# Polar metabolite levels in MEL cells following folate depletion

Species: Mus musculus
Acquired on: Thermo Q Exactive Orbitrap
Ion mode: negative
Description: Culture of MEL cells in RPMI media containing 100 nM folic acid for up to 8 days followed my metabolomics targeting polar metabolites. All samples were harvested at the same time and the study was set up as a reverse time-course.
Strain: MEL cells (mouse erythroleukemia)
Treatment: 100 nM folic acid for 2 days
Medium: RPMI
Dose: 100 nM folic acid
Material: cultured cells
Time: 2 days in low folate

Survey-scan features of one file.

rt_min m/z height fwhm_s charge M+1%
5.49 127.052 4.8e4 27 - -
5.49 264.045 4.5e4 9 - -
5.49 225.150 3.4e4 9 - -
5.51 99.009 6.1e5 7 - -
5.51 130.092 2.5e5 22 - -
5.51 217.084 1.3e5 53 - -
5.51 158.083 1.2e5 19 - -
5.51 130.127 9.7e4 20 - -
5.51 259.964 6.1e4 43 - -
5.51 397.228 5.8e4 14 - -
5.51 467.194 3.6e4 13 - -
5.51 210.114 3.3e4 20 - -
5.53 130.094 1.1e5 19 - -
5.53 242.008 7.0e4 29 - -
5.53 137.098 4.9e4 14 - -
5.56 136.108 6.2e4 13 - -
5.56 208.078 5.3e4 19 - -
5.58 221.013 4.5e5 7 - -
5.58 136.102 4.0e5 19 - -
5.58 288.054 3.9e5 7 - -
5.58 194.940 2.7e5 7 - -
5.58 154.948 2.6e5 7 - -
5.58 245.048 2.5e5 10 - -
5.58 173.958 2.3e5 6 - -
5.58 293.998 1.9e5 53 - -
5.58 114.936 1.8e5 9 - -
5.58 350.111 1.4e5 68 - -
5.58 174.955 1.1e5 14 - -
5.58 80.012 1.1e5 20 - -
5.58 146.046 1.1e5 67 - -
5.58 126.020 1.1e5 66 - -
5.58 304.105 1.1e5 11 - -
5.58 220.047 9.3e4 40 - -
5.58 138.988 8.7e4 17 - -
5.58 270.253 7.8e4 48 - -
5.58 306.078 7.1e4 42 - -
5.58 321.211 5.1e4 10 - -
5.58 311.151 4.7e4 11 - -
5.60 193.072 4.2e5 13 - -
5.60 114.020 2.5e5 39 - -
5.60 103.040 1.4e5 51 - -
5.60 215.013 8.4e4 26 - -
5.60 288.121 7.4e4 61 - -
5.60 139.976 6.8e4 32 - -
5.60 191.050 5.2e4 27 - -
5.60 190.008 3.4e4 10 - -
5.63 132.868 6.0e4 40 - -
5.63 148.953 4.8e4 19 - -
5.63 228.010 4.6e4 23 - -
5.63 251.016 3.8e4 40 - -
5.63 239.060 3.5e4 14 - -
5.63 91.745 3.5e4 39 - -
5.65 219.078 5.0e4 24 - -
5.65 316.027 4.9e4 43 - -
5.65 250.146 4.8e4 119 - -
5.65 197.959 4.5e4 11 - -
5.65 129.031 4.2e4 16 - -
5.68 114.937 1.8e5 10 - -
5.68 130.051 1.2e5 13 - -
5.68 112.004 6.8e4 20 - -
5.70 372.972 1.7e5 82 - -
5.70 125.900 7.1e4 19 - -
5.70 371.976 4.4e4 24 - -
5.70 99.045 4.0e4 13 - -
5.72 142.999 1.0e5 10 - -
5.72 129.024 7.1e4 66 - -
5.72 330.132 6.0e4 39 - -
5.72 256.992 5.2e4 9 - -
5.72 86.025 4.9e4 145 - -
5.72 253.093 4.4e4 9 - -
5.72 120.973 3.3e4 14 - -
5.75 89.053 1.7e5 26 - -
5.75 214.084 1.2e5 13 - -
5.75 196.026 4.6e4 9 - -
5.77 89.022 5.0e5 20 - -
5.77 213.002 1.6e5 83 - -
5.77 142.015 8.6e4 146 - -
5.80 221.013 5.3e5 4 - -
5.80 232.925 1.5e5 9 - -
5.80 161.065 1.3e5 30 - -
5.80 92.032 2.9e4 13 - -
5.82 110.036 7.5e4 20 - -
5.82 209.990 4.2e4 17 - -
5.87 89.002 1.8e5 34 - -
5.87 232.047 1.1e5 57 - -
5.87 131.035 4.3e4 19 - -
5.87 107.934 3.9e4 23 - -
5.87 145.051 3.9e4 17 - -
5.87 150.002 3.5e4 10 - -
5.87 183.103 3.4e4 11 - -
5.89 125.901 1.1e5 13 - -
5.89 258.080 7.2e4 46 - -
5.89 159.067 3.0e4 13 - -
5.91 140.072 3.4e4 13 - -
5.94 208.986 5.4e5 207 - -
5.94 125.047 3.2e5 23 - -
5.94 250.040 1.5e5 57 - -
5.94 130.051 5.6e4 10 - -
5.94 182.989 5.3e4 37 - -
5.94 160.058 4.8e4 17 - -
5.94 156.006 3.4e4 17 - -
5.96 142.999 4.2e5 10 - -
5.96 295.997 6.8e4 40 - -
5.96 129.014 6.7e4 11 - -
5.99 334.079 1.1e5 16 - -
5.99 186.042 5.2e4 6 - -
6.01 130.128 5.9e4 6 - -
6.03 89.052 2.1e5 26 - -
6.03 130.083 1.9e5 10 - -
6.03 114.937 1.8e5 30 - -
6.03 217.036 1.7e5 59 - -
6.03 352.090 1.7e5 27 - -
6.03 125.900 1.1e5 14 - -
6.03 130.137 7.2e4 10 - -
6.03 187.026 4.9e4 21 - -
6.03 274.021 4.3e4 59 - -
6.06 267.074 9.5e4 17 - -
6.06 129.025 8.3e4 21 - -
6.06 113.025 5.4e4 26 - -
6.06 192.002 4.0e4 11 - -
6.06 367.360 3.1e4 11 - -
6.08 154.015 8.2e4 63 - -
6.08 247.064 5.0e4 11 - -
6.08 144.067 4.6e4 16 - -
6.08 253.145 3.6e4 13 - -
6.11 150.018 5.2e4 34 - -
6.13 89.034 7.4e4 16 - -
6.13 322.115 4.0e4 9 - -
6.15 89.028 4.7e5 21 - -
6.15 156.031 1.1e5 70 - -
6.15 293.035 7.8e4 16 - -
6.15 429.153 5.2e4 10 - -
6.15 389.018 4.9e4 9 - -
6.15 213.079 3.5e4 19 - -
6.18 72.993 2.9e5 65 - -
6.18 129.014 1.5e5 9 - -
6.18 166.997 8.5e4 32 - -
6.18 159.030 7.2e4 19 - -
6.18 198.022 6.3e4 17 - -
6.20 187.049 5.6e5 45 - -
6.20 107.037 5.6e5 9 - -
6.20 132.057 4.7e5 10 - -
6.20 232.925 1.2e5 16 - -
6.20 133.032 1.2e5 60 - -
6.20 136.041 7.8e4 44 - -
6.20 297.245 5.7e4 13 - -
6.20 137.025 5.1e4 27 - -
6.22 100.012 1.3e5 40 - -
6.22 392.049 1.2e5 23 - -
6.22 211.023 7.4e4 36 - -
6.22 136.992 6.2e4 21 - -
6.22 229.001 6.2e4 49 - -
6.22 113.036 5.2e4 10 - -
6.22 91.031 4.9e4 16 - -
6.25 199.013 2.6e5 40 - -
6.25 152.981 1.8e5 20 - -
6.25 306.078 7.3e4 14 - -
6.25 154.999 6.9e4 43 - -
6.25 386.036 5.1e4 13 - -
6.27 228.000 3.7e5 50 - -
6.27 409.044 3.3e5 20 - -
6.27 217.017 1.6e5 22 - -
6.27 291.043 1.5e5 22 - -
6.27 133.015 1.2e5 45 - -
6.27 233.047 9.1e4 34 - -
6.27 287.058 9.1e4 56 - -
6.27 390.983 9.1e4 34 - -
6.27 384.098 8.5e4 24 - -
6.27 408.048 8.2e4 20 - -
6.27 396.350 7.5e4 19 - -
6.27 188.021 7.4e4 22 - -
6.27 124.041 6.9e4 37 - -
6.27 235.027 6.6e4 11 - -
6.27 112.004 6.1e4 39 - -
6.27 147.067 4.8e4 55 - -
6.27 135.046 4.2e4 16 - -
6.27 210.966 4.1e4 10 - -
6.27 254.221 3.7e4 9 - -
6.30 307.049 5.4e5 26 - -
6.30 288.054 3.3e5 33 1 14
6.30 256.992 1.8e5 30 - -
6.30 275.059 1.6e5 20 - -
6.30 379.017 1.3e5 37 - -
6.30 216.015 9.6e4 29 - -
6.30 228.010 7.8e4 42 - -
6.30 385.004 5.0e4 13 - -
6.30 179.015 4.9e4 39 - -
6.32 174.013 6.1e5 39 1 19
6.32 194.992 5.5e5 29 1 11
6.32 369.009 3.5e5 19 - -
6.32 88.996 2.0e5 14 - -
6.32 366.041 1.9e5 36 - -
6.32 89.047 1.9e5 19 - -
6.32 271.027 1.2e5 19 - -
6.32 151.002 1.2e5 32 - -
6.32 463.055 1.1e5 27 - -
6.32 138.020 1.1e5 34 - -
6.32 190.032 6.5e4 27 - -
6.32 128.971 5.9e4 20 - -
6.32 372.027 5.8e4 14 - -
6.32 113.996 5.3e4 26 - -
6.34 189.047 3.2e5 37 - -
6.34 118.015 2.0e5 22 - -
6.34 218.031 1.3e5 17 - -
6.34 127.004 1.2e5 30 - -
6.34 517.213 9.5e4 23 - -
6.34 327.058 8.0e4 26 - -
6.34 381.080 6.8e4 39 - -
6.34 212.018 6.0e4 50 - -
6.34 384.983 5.7e4 10 - -
6.34 565.008 4.7e4 16 - -
6.37 281.016 3.1e5 26 - -
6.37 73.030 1.4e5 37 - -
6.37 146.018 1.2e5 22 - -
6.37 503.197 1.0e5 20 - -
6.37 308.987 9.8e4 30 - -
6.37 149.034 9.6e4 19 - -
6.37 353.038 9.5e4 16 - -
6.37 153.055 9.1e4 23 - -
6.37 377.055 8.6e4 19 - -
6.37 251.042 8.4e4 17 - -
6.37 399.043 8.1e4 20 - -
6.37 247.064 7.3e4 22 - -
6.37 287.006 7.0e4 27 - -
6.37 325.042 6.0e4 16 - -
6.37 343.030 5.0e4 23 - -
6.37 281.029 4.8e4 11 - -
6.37 91.745 4.2e4 32 - -
6.39 83.014 5.5e5 39 - -
6.39 401.059 4.6e5 30 1 17
6.39 130.015 3.7e5 49 - -
6.39 148.034 3.4e5 27 - -
6.39 321.047 3.4e5 27 - -
6.39 385.026 3.3e5 26 - -
6.39 112.012 3.0e5 34 - -
6.39 355.053 2.8e5 37 - -
6.39 367.016 2.2e5 17 - -
6.39 306.052 1.9e5 27 - -
6.39 280.068 1.8e5 33 - -
6.39 481.066 1.5e5 17 - -
6.39 125.901 1.2e5 16 - -
6.39 366.020 9.1e4 23 - -
6.39 290.946 8.9e4 20 - -
6.39 251.018 8.8e4 27 - -
6.39 325.019 8.3e4 23 - -
6.39 162.041 8.0e4 39 - -
6.39 363.039 7.6e4 19 - -
6.39 367.042 6.2e4 27 - -
6.42 135.030 5.9e5 29 - -
6.42 115.021 5.0e5 55 - -
6.42 390.038 4.6e5 24 - -
6.42 214.120 3.4e5 22 - -
6.42 193.024 3.2e5 24 - -
6.42 226.013 2.3e5 56 - -
6.42 390.050 2.1e5 29 - -
6.42 261.043 2.0e5 32 - -
6.42 373.023 1.9e5 32 - -
6.42 250.057 1.5e5 19 - -
6.42 387.020 1.3e5 24 - -
6.42 270.977 1.2e5 10 - -
6.42 127.004 1.1e5 12 - -
6.42 389.054 9.7e4 14 - -
6.42 188.050 9.0e4 29 - -
6.42 152.036 8.5e4 39 - -
6.42 384.031 8.0e4 30 - -
6.42 156.999 7.6e4 49 - -
6.42 260.047 7.1e4 26 - -
6.42 144.007 6.8e4 33 - -
6.42 122.025 5.5e4 11 - -
6.42 370.012 5.1e4 23 - -
6.42 170.997 5.1e4 11 - -
6.42 352.214 4.8e4 52 - -
6.44 281.052 4.7e5 29 1 15
6.44 116.983 1.9e5 22 - -
6.44 382.064 1.7e5 39 - -
6.44 181.012 1.7e5 34 - -
6.44 308.052 1.1e5 20 - -
6.44 287.022 1.0e5 26 - -
6.44 124.988 9.5e4 22 - -
6.44 457.176 7.7e4 32 - -
6.44 313.005 7.0e4 30 - -
6.44 316.049 6.5e4 24 - -
6.46 191.039 3.5e5 37 - -
6.46 113.992 1.6e5 23 - -
6.46 451.012 5.4e4 9 - -
6.46 186.957 5.0e4 23 - -
6.49 255.013 2.9e5 62 - -
6.49 89.029 2.1e5 19 - -
6.49 89.002 1.8e5 24 - -
6.49 235.035 1.8e5 72 - -
6.49 89.054 1.6e5 14 - -
6.49 114.025 1.4e5 42 - -
6.49 156.054 1.1e5 17 - -
6.49 150.040 1.1e5 22 - -
6.49 178.044 9.5e4 52 - -
6.49 128.980 5.7e4 36 - -
6.49 389.019 5.1e4 19 - -
6.49 340.205 4.4e4 26 - -
6.51 89.022 4.8e5 40 - -
6.51 171.028 8.7e4 40 - -
6.51 187.026 5.5e4 17 - -
6.51 103.040 5.3e4 22 - -
6.51 112.990 5.1e4 26 - -
6.51 277.146 4.9e4 10 - -
6.54 187.034 1.5e5 20 - -
6.54 220.083 1.2e5 23 - -
6.54 211.009 1.1e5 43 - -
6.54 103.023 7.4e4 14 - -
6.54 306.065 6.9e4 40 - -
6.54 239.130 5.2e4 25 - -
6.54 113.013 3.8e4 16 - -
6.56 192.999 1.6e5 40 - -
6.56 288.987 9.5e4 39 - -
6.56 100.041 9.3e4 14 - -
6.56 127.999 9.2e4 43 - -
6.56 191.010 9.0e4 16 - -
6.56 187.111 5.5e4 42 - -
6.56 179.057 5.3e4 22 - -
6.58 280.105 7.6e4 20 - -
6.58 284.268 5.1e4 34 - -
6.58 249.150 4.3e4 33 - -
6.61 146.025 6.7e4 17 - -
6.61 89.034 6.4e4 19 - -
6.61 394.101 5.6e4 22 - -
6.61 459.328 4.4e4 20 - -
6.61 136.992 4.1e4 47 - -
6.61 325.019 3.8e4 26 - -
6.63 156.002 1.0e5 82 - -
6.63 156.944 5.6e4 17 - -
6.63 451.013 5.4e4 9 - -
6.63 267.234 4.2e4 33 - -
6.63 157.051 3.4e4 31 - -
6.66 211.098 5.0e4 40 - -
6.66 389.054 4.1e4 12 - -
6.66 250.146 3.7e4 17 - -
6.68 412.111 5.6e4 16 - -
6.68 137.004 5.3e4 38 - -
6.68 209.990 5.0e4 7 - -
6.68 275.041 3.7e4 7 - -
6.68 281.151 3.5e4 19 - -
6.68 207.013 3.2e4 20 - -
6.70 222.099 4.9e5 17 1 12
6.70 285.095 6.1e4 13 - -
6.70 140.036 3.6e4 15 - -
6.70 72.970 3.6e4 22 - -
6.70 314.031 3.1e4 10 - -
6.70 129.069 2.9e4 19 - -
6.73 89.029 1.4e5 10 - -
6.73 363.039 5.1e4 10 - -
6.73 236.106 4.4e4 17 - -
6.73 124.041 4.1e4 30 - -
6.73 89.030 4.0e4 17 - -
6.73 122.025 3.7e4 13 - -
6.73 485.205 3.7e4 26 - -
6.73 155.072 3.4e4 20 - -
6.73 112.052 3.3e4 16 - -
6.75 144.067 4.5e4 22 - -
6.75 113.000 4.1e4 38 - -
6.75 188.021 3.8e4 20 - -
6.78 228.206 4.5e4 15 - -
6.80 117.005 5.4e4 28 - -
6.80 159.067 3.8e4 15 - -
6.82 191.011 5.3e4 15 - -
6.82 242.221 3.5e4 16 - -
6.82 107.934 3.3e4 7 - -
6.82 127.052 3.0e4 10 - -
6.85 150.043 1.8e5 13 - -
6.85 114.936 8.1e4 6 - -
6.85 221.155 3.2e4 19 - -
6.87 243.063 1.1e5 17 - -
6.87 272.039 6.5e4 77 - -
6.87 273.023 3.2e4 22 - -
6.87 353.038 3.0e4 17 - -
6.87 158.127 3.0e4 21 - -
6.90 125.901 1.3e5 28 - -
6.92 136.041 7.5e4 49 - -
6.92 233.019 4.5e4 17 - -
6.92 118.918 2.9e4 12 - -
6.95 87.009 2.9e5 15 - -
6.95 213.187 4.7e4 7 - -
6.95 143.035 2.9e4 7 - -
6.97 254.029 8.2e4 17 - -
6.97 254.029 7.2e4 25 - -
6.97 221.025 4.3e4 17 - -
6.97 185.083 4.0e4 17 - -
7.00 234.984 8.1e4 33 - -
7.00 254.005 6.0e4 11 - -
7.00 251.017 5.4e4 14 - -
7.00 417.573 3.7e4 16 - -
7.02 316.988 3.4e4 25 - -
7.02 203.024 3.2e4 12 - -
7.06 132.982 4.3e5 37 - -
7.06 125.900 1.2e5 9 - -
7.06 143.047 5.5e4 18 - -
7.10 122.086 3.1e5 7 - -
7.10 132.868 8.9e4 31 - -
7.10 234.976 4.0e4 19 - -
7.14 174.993 5.2e5 34 - -
7.14 201.026 2.7e5 23 - -
7.14 217.084 2.0e5 14 - -
